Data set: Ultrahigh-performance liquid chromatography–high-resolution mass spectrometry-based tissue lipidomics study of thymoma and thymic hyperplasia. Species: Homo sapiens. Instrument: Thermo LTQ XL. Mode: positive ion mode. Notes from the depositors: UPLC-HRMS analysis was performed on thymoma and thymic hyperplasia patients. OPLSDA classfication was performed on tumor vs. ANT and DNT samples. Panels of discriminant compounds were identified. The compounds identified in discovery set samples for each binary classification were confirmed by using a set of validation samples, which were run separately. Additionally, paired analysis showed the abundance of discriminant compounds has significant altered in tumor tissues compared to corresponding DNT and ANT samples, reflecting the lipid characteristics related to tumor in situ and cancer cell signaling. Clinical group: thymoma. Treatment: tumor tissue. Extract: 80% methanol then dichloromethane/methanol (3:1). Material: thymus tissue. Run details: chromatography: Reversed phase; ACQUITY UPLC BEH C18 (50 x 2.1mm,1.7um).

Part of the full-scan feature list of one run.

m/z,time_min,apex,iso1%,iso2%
189.645,7.21,4.4e4,15,-
758.332,7.21,2.1e4,71,-
758.919,7.21,2.0e4,79,-
758.804,7.21,1.8e4,52,-
758.212,7.21,1.7e4,55,-
794.049,7.21,1.6e4,-,-
759.720,7.21,1.5e4,-,-
796.522,7.21,1.5e4,52,-
758.282,7.21,1.5e4,78,-
794.665,7.21,1.3e4,-,-
759.705,7.21,1.3e4,-,-
758.228,7.21,1.3e4,78,-
429.297,7.21,1.2e4,-,-
758.938,7.21,1.1e4,78,-
758.970,7.21,9.3e3,101,-
536.512,7.21,7.7e3,-,-
761.311,7.21,7.6e3,-,-
241.481,7.21,7.4e3,-,-
759.878,7.21,7.3e3,-,-
847.542,7.21,7.2e3,-,-
196.703,7.21,6.5e3,-,-
758.717,7.22,3.2e4,53,-
758.455,7.22,3.1e4,-,-
758.432,7.22,3.1e4,-,-
761.594,7.22,2.6e4,-,-
758.358,7.22,2.0e4,145,-
198.666,7.22,2.0e4,-,-
758.881,7.22,1.6e4,47,-
758.246,7.22,1.1e4,-,-
759.264,7.22,1.0e4,-,-
759.835,7.22,7.8e3,-,-
760.843,7.22,7.5e3,-,-
813.542,7.22,6.5e3,-,-
758.409,7.24,3.0e4,98,-
196.780,7.24,2.8e4,-,-
759.696,7.24,1.7e4,44,-
820.582,7.24,1.3e4,-,-
758.198,7.24,1.2e4,62,-
752.540,7.24,7.3e3,-,-
196.863,7.24,6.0e3,-,-
758.515,7.25,7.3e4,51,18
273.493,7.25,1.8e4,-,-
1185.836,7.25,1.5e4,-,-
760.913,7.25,9.1e3,-,-
1186.340,7.25,8.5e3,-,-
783.068,7.25,6.2e3,-,-
784.541,7.27,5.0e4,48,13
784.632,7.27,3.4e4,-,-
784.528,7.27,2.8e4,52,23
759.654,7.27,2.2e4,-,-
758.268,7.27,1.5e4,121,-
758.867,7.27,1.4e4,55,-
192.855,7.27,1.2e4,-,-
759.775,7.27,1.1e4,-,-
786.561,7.27,1.1e4,-,-
794.651,7.27,8.2e3,-,-
618.172,7.27,7.0e3,-,-
717.589,7.28,2.6e4,45,-
429.288,7.28,9.2e3,-,-
785.737,7.28,7.2e3,-,-
965.892,7.28,7.0e3,-,-
1198.845,7.28,6.3e3,-,-
759.033,7.28,6.2e3,-,-
192.984,7.28,6.1e3,-,-
524.458,7.28,5.2e3,-,-
196.148,7.30,1.8e4,-,-
682.558,7.30,1.1e4,-,-
901.554,7.30,6.8e3,-,-
784.355,7.30,5.4e3,101,-
784.318,7.30,5.0e3,118,-
785.633,7.31,1.8e4,-,-
807.568,7.31,1.4e4,-,-
742.574,7.31,9.0e3,-,-
196.399,7.31,8.7e3,-,-
114.065,7.31,6.7e3,-,-
784.517,7.33,3.9e4,54,-
745.630,7.33,1.8e4,34,-
784.676,7.33,1.6e4,49,-
785.698,7.33,8.9e3,-,-
736.584,7.33,8.4e3,-,-
822.537,7.33,5.4e3,-,-
758.779,7.33,5.3e3,-,-
784.327,7.33,5.2e3,114,-
784.613,7.34,7.7e4,64,17
785.612,7.34,3.7e4,35,-
784.480,7.34,1.7e4,52,-
784.699,7.34,1.4e4,49,-
900.550,7.34,1.1e4,-,-
198.671,7.34,1.0e4,-,-
690.505,7.34,6.7e3,-,-
785.726,7.34,6.5e3,-,-
872.555,7.34,5.6e3,-,-
1136.347,7.34,5.3e3,-,-
788.592,7.36,2.2e4,-,-
706.562,7.36,1.3e4,-,-
716.556,7.36,9.0e3,-,-
198.662,7.36,6.9e3,-,-
136.061,7.36,6.8e3,-,-
844.615,7.36,5.2e3,75,-
784.343,7.36,5.0e3,95,-
